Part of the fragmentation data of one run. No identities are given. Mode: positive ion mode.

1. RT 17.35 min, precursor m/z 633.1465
m/e	intensity
67.0539	20
73.0274	23
73.0464	19
75.0422	7
80.0538	9
81.0300	19
85.0637	100
89.0584	13
99.0799	7
124.0786	13
143.1064	18
177.1112	7
201.1454	7
207.0288	10
208.0319	10
209.0290	8
225.0379	10
268.9886	6
281.0499	7
282.0490	9
283.0487	8
285.0090	9

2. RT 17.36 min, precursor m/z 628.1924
m/e	intensity
67.0533	24
72.0417	17
73.0460	66
81.0302	29
85.0639	94
89.0590	30
117.0897	24
124.0781	20
143.1038	28
149.0436	25
155.0665	16
207.0297	30
223.0624	32
225.0413	41
266.9985	45
281.0494	51
285.0095	29
299.0598	58
389.2481	16
621.4102	17
625.3875	100
626.3952	22

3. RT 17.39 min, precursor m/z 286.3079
m/e	intensity
57.9338	51
70.0630	25
73.0321	31
74.9363	100
76.9324	78
86.0953	42
98.9514	39
115.9632	51
116.9693	31
118.9688	27
119.0821	29
130.0738	37
130.9496	33
131.0712	29
176.1138	34
192.8728	41
202.8653	36
203.8660	25
224.8905	25
258.1215	25
270.1325	36
271.2662	27

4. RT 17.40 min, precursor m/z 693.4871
m/e	intensity
157.1201	12
175.1306	4
215.1615	6
273.2006	7
291.2132	5
407.2901	4
464.3076	5
520.3242	5
652.9869	8
653.4940	6
690.4671	55
690.5468	4
690.8099	5
690.9264	4
690.9695	39
691.1343	12
691.4706	65
691.7730	5
691.8023	11
691.9041	5
691.9749	41
693.4867	100

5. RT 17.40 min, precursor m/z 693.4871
m/e	intensity
59.0488	13
80.0545	10
81.0300	12
87.0430	11
89.0601	16
99.0778	8
117.0891	19
124.0793	21
133.0848	7
146.0916	13
157.1195	8
166.0883	11
168.1061	9
177.1108	10
389.2502	8
409.2589	9
467.3040	7
690.4651	39
690.9682	39
691.4722	57
691.9750	47
693.4879	100

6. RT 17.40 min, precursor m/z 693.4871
m/e	intensity
71.0843	11
81.0300	16
81.0693	12
87.0440	13
89.0591	16
99.0794	9
102.0663	9
124.0789	16
133.0842	13
146.0903	14
168.1063	13
177.1107	15
199.0937	7
389.2497	12
429.2805	9
554.3665	10
583.3900	8
679.4504	9
690.9661	10
691.4710	18
691.9739	19
693.4883	100

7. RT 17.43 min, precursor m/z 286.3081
m/e	intensity
57.9333	17
59.9323	16
74.9367	100
76.9310	54
97.0789	16
100.1101	15
106.9349	16
115.9646	27
116.0686	17
116.9692	38
117.9569	23
122.0784	20
167.9969	15
168.9902	22
192.8685	60
194.8664	19
212.8990	17
213.1067	16
228.1892	19
230.8749	28
259.0639	17
271.1382	22

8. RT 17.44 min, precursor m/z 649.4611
m/e	intensity
80.0526	6
81.0291	5
89.0588	14
98.0328	4
124.0811	6
127.0354	6
133.0847	6
140.0784	5
142.0584	6
146.0914	4
149.0792	4
156.0746	6
166.0871	4
168.1058	4
171.0607	6
186.0849	13
199.0923	9
200.0996	6
215.0871	5
259.1114	4
271.1490	6
649.4633	100

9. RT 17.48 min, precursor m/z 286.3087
m/e	intensity
62.0593	20
74.9365	100
76.9309	38
91.0536	22
100.1105	15
106.0689	15
116.0708	14
116.9714	24
118.9650	27
128.0643	20
142.1571	17
149.1084	15
158.0998	16
192.8713	22
194.8647	21
202.8692	37
203.8707	18
204.8618	20
215.0602	14
230.8732	14
249.1081	14
258.1230	21

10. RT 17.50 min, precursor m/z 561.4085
m/e	intensity
83.0093	9
95.0457	7
98.0324	24
111.0405	38
112.0493	6
127.0362	31
142.0584	10
155.0670	6
156.0751	29
171.0621	13
186.0838	12
199.0931	11
215.0870	10
243.1188	12
331.2104	5
337.1617	8
377.1932	15
447.2912	6
449.2850	16
489.3115	7
505.3331	7
561.4087	100

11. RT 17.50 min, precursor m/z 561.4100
m/e	intensity
175.1304	1
233.1727	1
235.1585	1
244.1628	2
247.8241	1
273.1855	2
286.8554	1
302.7053	1
304.2144	1
305.8697	2
325.2176	1
331.7305	1
360.2455	1
383.2591	1
418.2884	1
558.4650	1
558.9021	1
559.3857	1
561.4099	100

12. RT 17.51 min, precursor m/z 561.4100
m/e	intensity
68.0227	6
83.0099	9
87.0423	10
98.0329	23
111.0417	27
127.0352	38
141.0513	7
142.0575	7
156.0743	43
171.0608	10
186.0851	19
199.0929	17
215.0866	9
243.1187	15
337.1631	7
377.1930	15
389.2464	15
392.2186	6
447.2909	7
449.2860	12
450.2831	6
561.4088	100

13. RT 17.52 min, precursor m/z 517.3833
m/e	intensity
83.0106	37
84.0166	12
112.0482	100
127.0354	25
142.0569	27
143.0676	9
144.0383	10
155.0659	29
171.0616	19
173.0406	11
199.0943	19
269.1831	11
293.1314	22
323.1676	11
333.1654	88
334.1692	17
347.1806	22
348.1873	9
389.2288	11
405.2620	23
514.4449	11
517.3842	89

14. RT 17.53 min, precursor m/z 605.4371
m/e	intensity
123.0923	2
133.0835	2
173.1190	2
233.1750	3
234.1405	2
236.1282	2
262.1654	2
289.7058	2
300.8465	2
362.9728	2
437.9574	2
449.2815	2
476.3295	3
485.9862	2
567.8638	2
602.4315	2
602.7114	2
603.3185	2
603.4045	14
603.4508	2
603.9026	7
605.4359	100

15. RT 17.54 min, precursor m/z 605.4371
m/e	intensity
67.0533	5
73.0286	7
83.0096	6
89.0567	11
98.0307	6
112.0465	16
127.0358	13
142.0581	27
143.0601	5
155.0656	15
156.0735	8
171.0626	15
200.1049	5
203.0076	5
215.0856	6
243.1158	17
259.1149	5
259.1338	5
421.2166	11
493.3162	6
533.3429	5
605.4347	100

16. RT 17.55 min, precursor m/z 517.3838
m/e	intensity
69.0693	28
74.0963	14
83.0097	50
89.0584	28
101.0715	12
107.0468	12
112.0482	100
122.0995	15
142.0634	12
171.0623	26
183.1266	15
204.1828	15
227.1944	19
257.2204	12
293.1321	21
315.1496	13
333.1630	47
334.1772	12
340.2813	12
347.1838	22
405.2603	20
517.3812	89

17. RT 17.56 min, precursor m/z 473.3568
m/e	intensity
67.0551	16
79.0584	16
98.0315	36
101.0702	21
124.0498	14
141.0919	14
150.9728	16
160.0839	13
163.0333	15
167.9884	18
168.9780	19
175.0195	13
193.0748	14
203.1827	14
207.0388	14
289.1387	25
290.1564	13
303.1946	13
313.1763	15
321.1806	18
381.7918	14
473.3541	100

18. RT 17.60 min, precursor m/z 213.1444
m/e	intensity
78.0538	2
81.0680	2
83.0855	2
86.0995	2
97.0984	4
106.9495	1
109.0998	2
127.1099	4
129.9832	3
144.0786	1
145.1042	3
145.9592	2
151.0918	2
153.0891	2
157.0793	1
170.0802	2
170.9908	1
174.9530	1
186.0068	2
195.1247	9
196.0823	2
213.1445	100

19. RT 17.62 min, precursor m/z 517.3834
m/e	intensity
71.0623	24
81.0709	23
110.0347	25
111.0271	24
111.0420	23
112.0467	100
125.0658	35
142.0606	35
161.9678	26
171.0908	23
187.1105	23
189.1172	26
245.1285	24
247.0960	27
293.1019	27
315.2321	23
333.1587	32
390.2881	26
405.2644	27
406.2709	41
455.3372	23
517.3794	48

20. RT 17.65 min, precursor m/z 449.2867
m/e	intensity
89.0587	5
98.0320	6
109.1004	6
111.0426	7
127.0355	11
143.0831	4
149.1459	7
151.0579	5
156.0816	8
167.9910	10
171.0606	5
177.1637	9
211.1480	5
213.1119	5
215.0897	8
235.1341	4
243.1172	5
250.1231	5
337.1603	13
377.1870	7
381.1734	4
449.2841	100

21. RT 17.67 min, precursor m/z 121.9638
m/e	intensity
62.9285	100
64.9257	30
65.0373	7
66.0322	5
77.0382	39
80.0484	52
93.0542	5
94.0637	7
98.0460	7
106.0604	9
120.0784	6

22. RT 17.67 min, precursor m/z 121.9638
m/e	intensity
62.0136	19
62.9286	100
64.9280	33
77.0370	12
79.0392	12
80.0501	32
80.0770	8
82.0516	11
92.0522	13
120.0782	5

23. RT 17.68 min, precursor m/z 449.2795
m/e	intensity
123.1140	1
249.1254	1
249.2108	1
317.1942	1
336.0935	1
349.3408	1
384.0703	1
389.2903	1
391.3189	1
393.2056	1
405.7743	1
407.1642	1
410.6542	2
411.2230	1
411.2932	1
446.3966	1
446.7437	1
447.2240	3
447.2888	5
447.3348	3
447.3710	2
449.2829	100

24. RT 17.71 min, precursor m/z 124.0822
m/e	intensity
57.9346	76
63.0213	15
64.9261	100
67.0800	5
68.0215	27
68.0491	16
74.9353	8
78.0441	15
80.0490	62
81.0580	22
94.0616	19
106.0526	10
107.0609	32
109.0692	14
110.0691	14

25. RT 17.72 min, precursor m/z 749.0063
m/e	intensity
57.0326	2
69.0674	1
81.0302	6
81.0691	2
99.0805	8
113.0596	2
117.0911	2
157.1207	9
177.1180	1
195.1431	1
215.1598	1
235.1326	1
255.1582	1
313.1960	1
447.2918	1
582.3878	2
719.4900	2
719.9875	1
727.9819	1
737.4899	1
746.8345	2
749.0095	100

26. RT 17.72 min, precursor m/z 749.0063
m/e	intensity
81.0306	6
99.0791	8
115.0740	2
117.0921	2
139.0724	2
157.1202	3
247.0405	2
255.1521	3
353.2258	3
354.2236	2
371.2328	3
469.3044	2
554.3612	2
670.4585	2
671.4550	2
689.9204	2
697.4557	2
719.4963	2
727.4828	8
727.9890	6
728.4837	2
749.0099	100

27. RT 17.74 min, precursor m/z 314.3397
m/e	intensity
199.9653	2
209.1506	2
219.1723	2
229.0408	2
240.1354	2
240.2025	2
245.0989	2
253.2286	2
279.2338	2
282.2623	2
283.3154	2
295.2350	2
295.3145	2
299.1702	2
312.1534	5
312.1902	2
312.2236	2
312.2520	4
312.2821	2
312.3231	4
312.3620	9
314.3387	100

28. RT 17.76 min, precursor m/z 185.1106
m/e	intensity
99.9678	13
114.9548	30
115.9620	12
116.9500	10
116.9667	3
117.9587	4
117.9793	17
119.9743	4
126.9658	4
127.9734	14
129.9696	4
132.9653	5
133.9718	4
140.9940	4
143.9572	74
144.9582	4
145.9534	20
161.9675	22
163.9638	3
185.1131	100

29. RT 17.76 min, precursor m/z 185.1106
m/e	intensity
57.9339	100
58.9417	20
59.9298	29
60.9362	8
75.9234	9
75.9441	17
77.9401	6
84.9451	9
85.9395	13
86.9387	7
87.9363	6
93.9544	7
98.9588	21
113.9451	11
115.9631	6
116.9712	46
116.9916	11
126.9665	48
127.0506	8
128.9619	13
132.9396	6
148.9570	8

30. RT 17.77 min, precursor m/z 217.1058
m/e	intensity
139.0477	1
164.1251	1
170.1138	1
175.9573	1
176.0645	1
177.1132	1
178.9571	1
188.1151	1
201.1307	1
207.0317	1
207.9649	1
215.0951	1
215.1232	14
215.2545	1
217.1024	100

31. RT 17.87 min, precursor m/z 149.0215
m/e	intensity
64.9298	2
91.0529	3
98.9594	2
105.9526	3
106.9027	5
106.9561	5
107.0584	2
108.0644	3
108.9021	13
109.0651	6
111.0656	3
121.0268	8
123.0662	4
123.9627	12
124.9666	16
125.9576	3
133.0932	4
133.9580	16
134.0687	14
134.1285	4
134.9643	8
149.0223	100

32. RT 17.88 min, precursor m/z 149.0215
m/e	intensity
64.9260	100
65.0376	83
67.0438	18
75.0228	26
77.0383	17
79.0416	23
89.9058	18
91.0527	15
92.0482	12
93.0591	15
95.0576	34
105.0481	27
106.0642	34
106.9019	18
107.0567	25
108.9023	51
109.0732	36
109.0932	18
110.0546	21
110.0692	15
120.0739	29
146.0705	46

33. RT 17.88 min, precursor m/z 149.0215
m/e	intensity
59.9291	20
62.0133	25
63.0248	44
64.9267	100
65.0387	21
68.9764	25
69.0528	13
76.0179	15
77.0355	19
78.0547	11
80.0503	30
93.0413	6
104.0501	19
106.0639	21
106.9030	39
108.0853	14
108.9045	21
108.9422	5
109.0761	24
117.0598	12
135.0596	19
143.0709	12

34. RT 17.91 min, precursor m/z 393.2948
m/e	intensity
71.0844	8
113.1316	31
114.1354	4
149.0221	74
150.0252	8
167.0329	41
168.0358	4
261.1456	3
279.1572	23
280.1615	8
391.1540	4
391.2397	4
391.2829	23
391.3379	4
393.2954	100

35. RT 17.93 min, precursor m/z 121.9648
m/e	intensity
61.9267	21
62.9287	100
62.9542	9
63.9247	10
64.9257	70
68.0114	21
68.0336	4
77.0364	34
79.0318	16
79.0544	14
80.0478	75
81.0582	14
82.0507	12
92.0481	17
95.0715	11
106.0626	47

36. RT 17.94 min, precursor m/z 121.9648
m/e	intensity
50.9214	5
62.9288	100
64.9262	16
65.0390	18
68.0495	24
80.0508	20
106.0671	23

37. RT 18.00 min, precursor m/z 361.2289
m/e	intensity
83.0579	2
88.0437	3
126.1009	2
150.0564	2
154.0967	2
155.1461	2
181.0523	3
193.0500	3
225.1751	3
226.9531	9
251.0878	2
277.1747	2
291.1189	2
291.1609	2
315.2000	3
317.1822	3
318.9291	2
323.2367	2
359.1178	2
359.2129	5
359.2404	15
361.2330	100

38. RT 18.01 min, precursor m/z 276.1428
m/e	intensity
107.9653	3
124.1116	2
127.0756	2
129.9884	1
137.1346	2
149.0224	2
167.1233	2
188.1469	2
219.1354	1
221.1155	2
230.1371	32
230.1695	2
231.1426	5
254.0769	1
257.1287	2
274.1444	3
274.1674	7
274.2255	3
274.2715	19
276.1421	100

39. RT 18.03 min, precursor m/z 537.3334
m/e	intensity
80.0487	14
97.0978	13
98.0330	35
101.0698	15
111.0396	30
127.0360	43
140.0791	14
141.0527	23
156.0744	50
171.0638	25
186.0832	57
187.0894	15
188.0628	11
199.0938	38
201.0975	13
215.0908	14
216.0908	17
259.1251	12
287.1416	21
303.1377	17
465.2419	35
537.3359	100

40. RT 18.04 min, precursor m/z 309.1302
m/e	intensity
71.0834	3
94.0357	3
97.0978	3
107.9676	5
121.0988	5
123.0395	7
163.0819	3
199.0261	5
207.0598	3
240.9016	4
251.1658	3
270.1068	4
281.1952	4
289.2103	5
291.1302	4
293.2040	4
297.1375	5
307.1497	24
307.1826	22
307.2076	10
307.2466	5
309.1295	100

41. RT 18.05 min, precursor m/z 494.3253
m/e	intensity
81.0679	19
95.0861	26
103.0711	16
112.0481	28
123.0403	21
124.0994	19
127.0352	19
142.0593	55
155.0656	59
171.0606	100
186.0860	33
199.0918	31
200.0995	62
243.1198	39
245.0991	19
259.1100	24
269.2238	17
381.1840	59
382.1913	29
421.2157	20
492.3126	21
492.3698	51

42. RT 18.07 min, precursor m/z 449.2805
m/e	intensity
69.0686	11
81.0567	7
98.0337	15
111.0407	10
119.0829	7
127.0374	6
137.0662	12
155.0683	11
156.0746	20
184.1024	10
188.0647	9
196.0863	10
204.0643	7
215.0864	20
218.0741	9
284.1603	8
292.1136	8
292.2364	7
318.2153	6
337.1566	24
339.1965	6
449.2831	100

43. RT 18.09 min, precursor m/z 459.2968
m/e	intensity
132.1138	15
151.0994	12
242.2178	14
268.2678	21
269.1277	14
297.1372	13
357.2349	14
403.2408	21
408.2779	13
415.2982	13
419.2526	13
443.1813	27
456.1742	14
456.3348	24
456.3620	29
457.1686	26
457.2048	28
457.2626	44
457.3084	37
457.3462	100
457.4390	12
459.3002	15

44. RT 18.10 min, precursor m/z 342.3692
m/e	intensity
173.0826	2
181.0560	2
256.2943	3
265.1414	2
267.1907	2
267.2472	2
268.2286	2
295.1873	3
296.1174	5
299.1530	4
301.0732	10
301.1256	2
302.0537	2
302.0781	3
311.1366	2
325.1172	2
327.1986	6
328.2047	3
340.1171	2
340.1989	5
340.3841	2
342.3708	100

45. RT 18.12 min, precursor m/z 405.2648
m/e	intensity
72.0806	51
84.0155	47
88.0195	79
107.0845	49
112.0515	59
131.0802	53
163.0821	53
182.0859	47
183.1160	53
222.1293	48
228.9089	72
229.9071	79
230.8983	63
238.0140	47
239.1223	52
248.9109	49
273.1656	75
293.1332	96
305.1219	49
333.1711	49
403.1994	56
403.3122	100

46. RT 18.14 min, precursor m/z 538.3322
m/e	intensity
98.0314	30
111.0408	98
124.0841	44
126.0661	38
127.0341	72
139.0709	57
142.0611	31
155.0661	67
156.0734	72
157.0761	30
170.0866	59
171.0613	34
186.0867	72
188.0691	31
199.0946	100
215.0856	82
259.1139	47
271.1482	29
287.1432	57
425.2114	31
465.2430	44
538.3384	61

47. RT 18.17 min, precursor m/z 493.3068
m/e	intensity
83.0112	3
85.0998	2
97.0252	2
98.0344	3
112.0483	8
127.0345	4
142.0582	7
155.0661	12
164.0344	5
170.0894	4
171.0608	8
180.0995	3
199.0911	2
200.1023	4
215.0870	4
221.1013	2
243.1170	4
259.1132	3
270.1286	2
287.1450	3
381.1871	6
493.3101	100

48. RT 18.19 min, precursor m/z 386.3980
m/e	intensity
58.0643	15
58.0721	8
59.0713	8
69.0676	13
71.0827	27
85.0624	29
85.0995	16
87.0972	7
100.0733	11
111.1176	9
195.0768	9
207.1028	7
237.1346	9
277.1205	11
282.3135	100
283.3152	11
284.3280	31
285.3327	10
286.3320	7
300.3225	20
301.3177	9
327.0819	8

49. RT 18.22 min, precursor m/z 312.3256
m/e	intensity
69.0678	21
72.0432	89
82.0634	27
86.0952	35
95.0901	19
100.0746	100
103.0517	19
172.1083	19
195.0039	31
196.0760	19
220.1046	33
221.1062	23
224.1783	19
230.0970	19
238.1167	26
241.1772	20
249.0595	22
265.0634	20
265.0929	22
270.1145	25
296.1284	21
298.1568	23

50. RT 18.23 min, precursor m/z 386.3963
m/e	intensity
58.0646	28
71.0845	43
83.0854	6
85.0642	15
85.0999	34
86.0960	10
97.1027	6
156.1730	6
175.0554	7
247.1284	6
259.1893	6
282.3133	100
284.1241	6
284.3283	39
285.3298	23
300.3225	19
301.3316	13
319.1798	7
341.2114	7
368.2457	6
384.2662	7
384.3618	6

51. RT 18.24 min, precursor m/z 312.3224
m/e	intensity
166.0590	3
169.1422	5
180.0932	3
193.0814	3
207.0644	3
223.0629	3
226.9485	6
239.1102	3
266.1609	6
268.8839	3
270.0569	2
281.1834	3
294.0932	3
297.1505	3
297.1737	3
310.1317	12
310.1558	15
310.1903	4
310.2226	4
310.2540	3
310.3089	7
312.3236	100

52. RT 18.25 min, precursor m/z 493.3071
m/e	intensity
98.0317	2
111.0401	4
112.0475	6
126.0624	3
127.0350	9
142.0578	4
155.0671	7
156.0737	2
164.0327	16
171.0607	7
185.0722	2
200.1010	3
220.0934	6
232.0913	3
243.1148	8
259.1103	3
271.1516	3
296.0417	2
298.1771	2
299.1776	2
381.1844	4
493.3096	100

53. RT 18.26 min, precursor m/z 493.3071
m/e	intensity
83.0077	49
95.0445	53
95.0835	39
107.0601	32
111.0386	33
112.0462	72
127.0342	62
141.0500	56
142.0567	58
155.0670	100
164.0322	82
171.0607	56
192.0993	40
214.0742	38
220.0931	77
242.1124	37
243.1132	38
259.1121	43
289.0991	34
298.1768	40
438.2388	40
493.3107	81

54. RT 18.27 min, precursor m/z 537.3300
m/e	intensity
98.0321	9
111.0401	13
112.0504	13
127.0337	25
139.0755	8
140.0785	9
141.0515	8
142.0593	28
155.0660	16
156.0750	14
170.0867	9
171.0615	13
183.0965	9
186.0858	21
188.0643	15
199.0916	50
215.0874	25
215.1230	7
287.1437	13
315.0803	19
465.2415	18
537.3363	100

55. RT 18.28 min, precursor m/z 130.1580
m/e	intensity
62.9278	4
72.0427	2
72.0796	1
72.9569	1
74.0936	3
85.9967	5
86.0597	1
86.0958	13
87.0938	2
88.0737	2
88.1104	3
90.9347	1
103.9528	3
113.0667	3
118.9721	2
121.9635	8
122.9703	2
130.1578	100

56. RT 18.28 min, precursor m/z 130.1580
m/e	intensity
45.9977	5
57.9333	11
59.9288	14
62.9284	100
68.0506	22
73.0648	31
77.0381	40
91.0404	11

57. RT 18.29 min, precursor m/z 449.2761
m/e	intensity
52.9989	23
83.0093	24
98.0343	30
105.0681	24
109.0582	30
111.0410	80
112.0477	56
127.0354	43
156.0724	100
167.9886	33
171.0650	34
174.1111	24
186.0849	60
199.1136	29
243.1210	37
266.1138	28
337.1570	58
363.0643	28
376.1954	29
377.1900	29
446.3735	51
447.2825	39

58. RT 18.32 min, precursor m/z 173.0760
m/e	intensity
112.0815	2
116.0674	2
133.0791	5
133.0966	2
155.1043	3
171.0975	2
173.0768	100

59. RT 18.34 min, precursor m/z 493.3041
m/e	intensity
83.0108	55
84.0852	18
98.0315	26
105.0661	24
111.0423	26
112.0476	98
127.0357	54
142.0578	79
155.0672	52
164.1026	23
171.0626	100
192.0996	19
225.0924	19
233.2134	21
243.1171	42
259.1143	19
265.1759	26
287.1414	19
312.0937	22
334.1726	22
421.2278	20
493.3079	34

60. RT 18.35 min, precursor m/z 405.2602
m/e	intensity
81.0696	25
83.0071	19
108.0610	29
109.0615	36
122.0982	20
143.0618	36
147.1174	20
157.0626	18
160.9500	20
175.0122	21
209.1186	18
228.9137	28
230.9047	28
278.0935	34
293.1356	26
294.1041	25
331.1733	30
332.0995	33
363.1566	23
390.2183	31
403.3089	18
405.2611	100

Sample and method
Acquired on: impact
Sample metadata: method: RP UPLC C18, Bruker impact II qTOF; run type: blank
Project: qTOF data for P. camemberti grown with E. coli or P. psychrophila
